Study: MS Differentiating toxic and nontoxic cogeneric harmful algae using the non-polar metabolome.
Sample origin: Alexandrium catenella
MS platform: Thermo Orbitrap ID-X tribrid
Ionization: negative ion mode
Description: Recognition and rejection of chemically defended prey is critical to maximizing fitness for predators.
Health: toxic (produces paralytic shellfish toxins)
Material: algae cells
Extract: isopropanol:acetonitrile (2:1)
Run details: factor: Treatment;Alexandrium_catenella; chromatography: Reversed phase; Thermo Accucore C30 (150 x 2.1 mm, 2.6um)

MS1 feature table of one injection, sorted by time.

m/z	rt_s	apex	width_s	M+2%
541.752	94	7.5e4	6	-
538.751	94	7.1e4	6	-
786.520	95	1.1e5	3	-
405.228	95	7.7e4	7	-
654.264	95	7.4e4	8	-
496.306	95	3.4e5	8	32
401.254	95	9.8e4	4	-
869.418	95	9.7e4	5	-
1068.704	95	8.8e4	5	-
463.216	96	2.4e5	12	-
343.227	97	2.3e5	11	-
881.418	97	1.0e5	7	-
519.027	97	7.9e4	24	-
477.271	97	8.8e4	6	-
579.027	97	8.2e4	52	-
383.223	98	2.4e5	7	-
1051.707	98	2.5e5	4	47
323.013	98	1.2e5	16	-
469.030	98	1.1e5	60	-
383.014	98	7.5e4	30	-
473.005	99	8.5e4	27	-
305.023	99	7.7e4	37	-
590.354	99	1.4e5	9	-
883.434	99	9.2e4	6	-
249.150	100	1.0e5	7	-
1022.505	100	9.5e4	7	-
440.998	100	8.1e4	21	-
355.285	100	7.7e4	14	-
466.295	100	7.1e4	8	-
397.227	100	3.0e5	8	-
861.410	100	1.3e5	11	-
895.434	100	1.2e5	5	-
455.014	100	1.0e5	37	-
465.018	100	9.0e4	27	-
609.246	100	8.4e4	8	-
1112.219	100	7.2e4	3	-
618.960	101	2.1e5	4	-
566.354	101	1.7e5	9	-
415.021	101	7.8e4	33	-
411.254	102	8.6e4	7	-
451.039	102	8.0e4	48	-
401.005	102	7.8e4	17	-
549.018	102	7.7e4	24	-
337.184	102	8.9e4	13	-
397.238	103	1.8e5	7	-
1021.502	103	1.3e5	28	-
720.344	103	1.2e5	8	-
358.994	103	1.0e5	21	-
204.989	103	9.7e4	25	-
736.323	103	9.1e4	9	-
698.293	103	8.0e4	7	-
788.975	103	7.3e4	4	-
743.033	103	7.0e4	18	-
674.352	103	4.3e5	8	-
546.345	103	3.6e5	6	-
596.336	103	3.2e5	7	34
1144.680	103	1.7e5	4	-
612.330	103	1.5e5	7	-
559.312	103	1.1e5	7	-
742.340	103	9.8e4	7	-
441.253	104	1.9e5	6	-
863.499	104	1.8e5	6	-
182.988	104	7.1e4	8	-
608.243	104	2.8e5	8	-
573.283	104	2.0e5	8	39
774.452	104	1.6e5	5	-
357.207	104	1.6e5	7	-
711.267	104	1.6e5	7	-
234.150	105	2.5e5	5	-
697.290	105	2.4e5	7	-
719.365	105	9.5e4	9	-
651.376	105	7.6e4	6	-
393.172	105	1.5e5	8	-
485.280	105	1.0e5	7	-
332.998	105	8.0e4	49	-
353.004	105	7.2e4	30	-
197.808	106	3.9e5	3	-
195.811	106	3.6e5	2	-
666.386	106	2.7e5	4	-
250.145	106	2.4e5	6	-
643.308	106	1.3e5	3	-
153.868	106	1.0e5	4	-
351.008	106	8.9e4	41	-
551.330	106	8.6e4	4	-
585.294	106	7.1e4	7	-
587.013	106	7.1e4	44	-
297.244	107	2.6e5	7	-
597.318	107	1.9e5	4	-
577.301	107	1.8e5	7	-
642.385	107	1.3e5	7	-
194.989	107	9.5e4	9	-
629.257	107	9.4e4	3	-
717.349	107	8.5e4	7	-
475.263	107	7.8e4	6	-
597.017	107	7.6e4	19	-
369.301	107	7.3e4	9	-
715.039	107	7.2e4	35	-
170.833	107	1.4e5	6	-
713.950	107	1.3e5	8	-
212.911	107	1.2e5	8	-
